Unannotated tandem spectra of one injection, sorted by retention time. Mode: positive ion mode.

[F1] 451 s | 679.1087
101.0573 12
109.0769 8
117.0898 11
129.0901 21
131.0731 11
131.0914 15
132.0989 8
133.0870 100
134.0852 9
143.1094 13
147.1040 35
160.1100 10
173.1138 14
177.1126 53
180.1117 19
191.1294 31
199.0993 13
200.1205 8
205.1484 11
217.1484 8
221.1422 15
224.1364 10
229.1525 15
230.1135 10
231.1481 8
235.1597 25
257.1266 8
435.2589 14

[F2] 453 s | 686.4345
129.0921 14
131.0885 11
133.0866 100
147.1031 28
158.0928 9
165.1017 16
173.1138 12
175.0979 11
177.1136 38
182.1196 9
191.1285 30
194.1192 10
205.1423 12
213.1106 17
221.1307 12
229.1540 15
231.1499 10
235.1560 15
244.1312 8
249.1670 13
266.1874 24
267.1908 11
279.1807 12
320.1619 11
326.2094 15
360.1913 9
389.2191 9
437.1935 18

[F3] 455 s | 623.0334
125.9922 5
133.0878 7
177.1138 4
289.9445 8
290.9305 6
291.9412 4
331.9530 12
333.9533 5
351.9601 6
353.9578 6
373.9673 5
393.9742 25
395.9716 5
413.9798 14
415.9764 12
437.1919 4
455.9904 21
457.9865 6
475.9958 24
477.9914 44
478.9937 7
540.0106 97
541.0114 12
558.0193 34
559.0168 4
623.0326 100

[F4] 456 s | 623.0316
133.0872 5
289.9397 5
329.9567 4
331.9518 8
351.9595 10
393.9670 19
413.9781 11
415.9725 10
455.9861 16
457.9868 6
475.9953 18
477.9905 34
478.9913 4
540.0048 93
541.0086 13
558.0144 27
559.0168 5
623.0303 100

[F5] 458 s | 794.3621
133.0833 17
168.1109 5
177.1090 6
191.1306 9
199.0936 6
212.1028 7
212.1434 7
221.1478 6
229.1533 21
230.1596 7
244.1280 10
261.1242 6
292.2137 16
293.2072 6
326.2085 8
352.2266 15
437.1948 47
438.2022 16
489.1752 6
554.2600 6
614.2761 9
615.2928 8
674.3136 22
734.3367 38
735.3465 17
791.4407 9
792.4340 9
794.3635 100

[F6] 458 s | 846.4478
119.0884 6
120.0942 5
133.0890 15
135.0806 8
163.0638 6
176.1306 6
177.1154 11
186.1290 6
211.1527 14
212.0942 6
229.1544 14
230.1048 7
235.1551 7
244.1301 11
245.0886 6
281.1439 17
304.1180 6
373.2011 6
415.2122 29
421.2471 7
437.1942 100
438.1949 17
470.1613 6
473.3040 6
510.2575 6
555.2572 7
843.4186 7
844.5038 7

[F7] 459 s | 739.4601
129.1001 28
133.0870 49
147.1089 21
176.0419 36
177.1154 44
187.1252 13
191.1390 16
218.1513 20
219.0838 30
219.1382 14
229.1537 30
242.1863 15
247.0750 94
248.0880 21
254.1465 17
272.1666 22
296.1643 18
314.1564 14
332.1652 100
333.1640 26
335.2116 14
353.2198 18
360.1595 86
361.1449 22
365.2159 15
437.1946 75
438.1880 21
737.3208 14

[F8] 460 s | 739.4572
129.1007 21
133.0864 11
143.1077 7
147.0996 7
176.0377 35
177.1144 10
213.1581 7
218.1494 12
219.0804 26
229.1552 9
240.1332 7
242.1860 10
245.1157 7
247.0731 100
248.0705 10
258.1389 8
314.1532 8
332.1644 49
360.1606 61
361.1636 10
365.2224 14
366.2227 9
371.2353 8
385.2387 7
437.1926 13
459.2402 11
478.3142 10
739.4637 9

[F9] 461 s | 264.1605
103.0531 11
120.0818 100
121.0833 6
132.0817 5
155.0767 4
166.0914 12

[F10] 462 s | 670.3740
102.0701 9
120.0824 19
126.0544 7
129.0883 10
133.0866 26
161.1242 7
170.1208 12
171.1100 7
176.1310 7
177.1095 13
191.1284 11
195.1150 10
201.1254 7
213.1109 13
217.1346 19
229.1523 9
245.1256 17
246.1399 8
279.1733 18
295.1233 10
295.1635 100
296.1656 14
314.1896 13
360.1826 16
376.2191 27
392.2175 23
473.2748 81
474.2789 20

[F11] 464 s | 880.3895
101.0530 8
103.0813 10
118.0834 6
177.1123 11
193.0993 7
206.1459 8
214.1147 8
229.1602 7
231.1201 6
245.0994 8
261.1667 10
291.1045 7
304.1432 13
318.2340 10
320.2369 7
328.1710 7
344.1780 8
346.1749 10
360.1732 8
438.2702 9
598.2930 7
700.3600 8
760.3492 19
761.3599 9
820.3574 19
820.3932 24
821.3484 15
880.3928 100

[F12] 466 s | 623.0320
125.9939 4
269.9383 5
287.9460 7
289.9413 8
290.9319 6
292.9211 6
309.9592 5
329.9604 6
331.9581 9
349.9683 4
351.9599 10
352.9484 5
353.9586 6
373.9565 5
393.9713 23
395.9705 5
413.9822 15
415.9703 12
455.9902 24
457.9802 7
475.9976 22
477.9883 37
479.0007 5
540.0082 100
541.0073 12
558.0169 36
559.0239 5
623.0377 90

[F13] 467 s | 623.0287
269.9415 4
289.9481 6
329.9642 5
331.9565 8
333.9514 4
351.9641 10
393.9703 19
413.9821 12
415.9755 12
455.9908 17
457.9888 6
475.9970 22
477.9924 34
478.9932 4
540.0097 89
541.0122 10
558.0215 31
623.0375 100

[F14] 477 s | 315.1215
105.0337 39
149.0595 100
150.0623 15

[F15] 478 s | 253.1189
112.0411 65
121.0394 9
122.0202 5
126.0946 5
137.1346 5
140.0350 50
140.0600 5
147.0410 5
151.0535 9
153.0584 5
167.1466 5
180.0745 6
189.0931 4
195.1103 10
196.1079 5
205.1210 9
207.1109 100
208.1159 4
223.1407 4

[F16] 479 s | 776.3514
136.0737 21
159.0781 12
197.1285 6
203.1037 100
204.1012 10
225.1258 14
226.1271 8
229.1577 7
340.1647 8
366.1685 11
383.1929 22
384.1903 5
411.1852 65
412.1896 15
546.2521 8
574.2631 11

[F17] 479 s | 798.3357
177.1124 4
212.0994 3
227.1018 2
229.1521 7
230.1509 3
242.0933 3
270.1072 3
284.1245 3
367.0901 3
372.1496 6
388.1452 4
440.2531 3
441.1680 4
459.1805 19
460.1830 5
487.1913 3
528.2038 5
539.1714 3
556.1997 4
557.1869 4
557.2205 3
568.2261 3
574.2037 12
575.2082 5
711.2961 10
780.3040 3
780.3408 3
798.3243 100

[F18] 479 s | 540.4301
102.0916 6
123.1205 13
128.1106 6
263.1497 4
283.2635 40
284.2683 12
300.2893 6
340.3206 100
341.3277 23
366.3322 8
540.4262 18

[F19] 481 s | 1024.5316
148.0577 12
209.0886 11
244.1272 8
245.1146 47
247.1277 8
295.1643 100
296.1865 9
314.1893 18
342.1772 12
355.1673 11
356.1442 14
373.1699 29
392.2170 78
393.2099 23
486.2663 10
511.2956 41
512.2792 12
539.2812 87
540.2896 22
583.3287 36
584.3242 29
585.3243 10
624.3817 9
652.3623 46
653.3699 48
780.4169 19
781.4227 21
827.4215 12

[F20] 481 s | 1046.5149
133.0935 3
176.1218 3
196.0615 3
200.1160 3
229.1219 4
244.0868 5
245.1005 6
268.1000 3
308.1991 6
344.1879 4
356.1437 4
360.1614 4
373.1813 4
387.1371 3
416.1203 3
530.2271 6
557.2485 3
620.3049 3
634.2267 4
691.0931 3
694.3151 3
696.3707 3
728.3466 3
798.3354 4
827.4059 6
842.2921 3
856.3863 4
1046.5159 100

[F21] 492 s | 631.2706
133.0825 5
156.0802 9
176.1259 9
177.1182 5
183.0885 16
184.0771 11
188.0689 9
197.1299 5
198.1274 7
213.1132 6
220.1584 6
229.0948 100
229.1524 8
230.0966 12
241.0816 9
241.0981 8
256.1463 5
257.0968 7
258.1076 20
264.1795 5
272.1363 5
276.1084 9
283.1584 6
299.1552 5
308.2052 5
317.1813 7
396.2556 5
485.2065 6

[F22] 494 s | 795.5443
176.1377 6
183.1538 8
187.0727 6
187.0874 8
203.1063 22
225.1124 7
230.1083 7
245.1412 7
260.1304 8
333.1656 9
350.1453 6
397.1963 8
411.1939 9
415.1237 8
459.1784 36
463.2023 6
473.3411 6
481.1241 6
528.2239 9
556.1669 7
556.2098 10
557.2233 7
574.2261 27
575.2170 15
607.3232 7
614.2471 6
780.3077 7
795.5461 100

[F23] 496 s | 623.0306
287.9333 5
289.9471 10
290.9257 4
329.9569 5
331.9553 9
333.9449 5
351.9554 10
352.9421 6
353.9590 6
393.9683 23
395.9577 5
413.9744 17
415.9720 16
455.9789 22
457.9787 7
475.9939 24
477.0134 4
477.9840 40
478.9784 8
540.0004 100
541.0108 14
558.0101 34
558.1058 4
559.0225 4

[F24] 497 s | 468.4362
97.1040 5
102.0936 24
123.1190 12
128.1150 5
130.0899 5
155.0895 5
156.0230 4
166.0922 4
179.0474 5
197.1333 5
215.0765 4
254.1465 4
268.1456 4
278.1713 5
295.1550 5
311.2936 100
312.2932 24
312.3435 5
313.3062 5
328.3242 13
329.3308 6
368.3529 98
369.3527 32
413.3818 4
468.4384 38

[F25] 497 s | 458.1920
124.1088 6
128.0689 9
130.0484 10
145.0734 8
156.0700 5
163.1102 6
168.1017 6
170.0525 6
183.1458 19
197.0910 6
201.1066 5
202.0556 11
202.1388 5
212.0896 5
229.1149 13
229.1503 100
230.0597 7
234.0173 6
253.2015 6
280.1410 7
299.1822 14
386.2262 5
441.2788 5
456.4359 8

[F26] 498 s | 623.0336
247.9329 4
269.9362 5
287.9457 5
289.9438 7
290.9200 5
291.9404 5
309.9452 5
311.9423 5
329.9585 5
331.9484 13
333.9468 5
351.9592 12
352.9491 5
353.9514 8
373.9595 6
393.9678 26
413.9720 14
415.9686 16
455.9843 26
457.9763 6
475.9887 23
477.9851 42
478.9894 8
539.9999 94
541.0081 12
558.0101 33
559.0229 6
623.0264 100

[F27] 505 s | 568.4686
102.0908 13
123.1182 13
311.3039 26
312.3085 7
368.2805 9
368.3606 100
369.3683 27
370.3811 4
394.3793 6

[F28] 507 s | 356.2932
109.1040 6
119.0540 21
119.0853 8
133.0708 6
136.1166 13
137.0952 6
151.0782 5
154.1243 12
162.0965 5
165.0940 17
178.1287 12
182.1204 100
183.1225 13
184.1060 4
185.0699 5
188.0709 6
200.1322 55
201.1257 6
202.1362 5
224.1308 14
242.1485 8
282.1094 6
295.2489 6
310.1649 4
312.2597 29
315.2766 6
333.2914 5
354.2586 5

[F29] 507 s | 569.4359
102.0919 10
123.1193 11
311.2986 32
312.2988 8
368.3577 100
369.3633 26
394.3731 5

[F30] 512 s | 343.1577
105.0313 100
106.0352 8
163.0712 66
164.0749 10
181.0721 8
199.0798 12

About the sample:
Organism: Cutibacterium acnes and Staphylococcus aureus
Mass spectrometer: maXis
Treatment: coculture
Material: culture XAD16 extract
Method: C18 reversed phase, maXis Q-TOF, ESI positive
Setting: anaerobic
Strain: KPA171202 and JE2
Extract: methanol-water (4:1)
Medium: BHI with XAD16
Dataset: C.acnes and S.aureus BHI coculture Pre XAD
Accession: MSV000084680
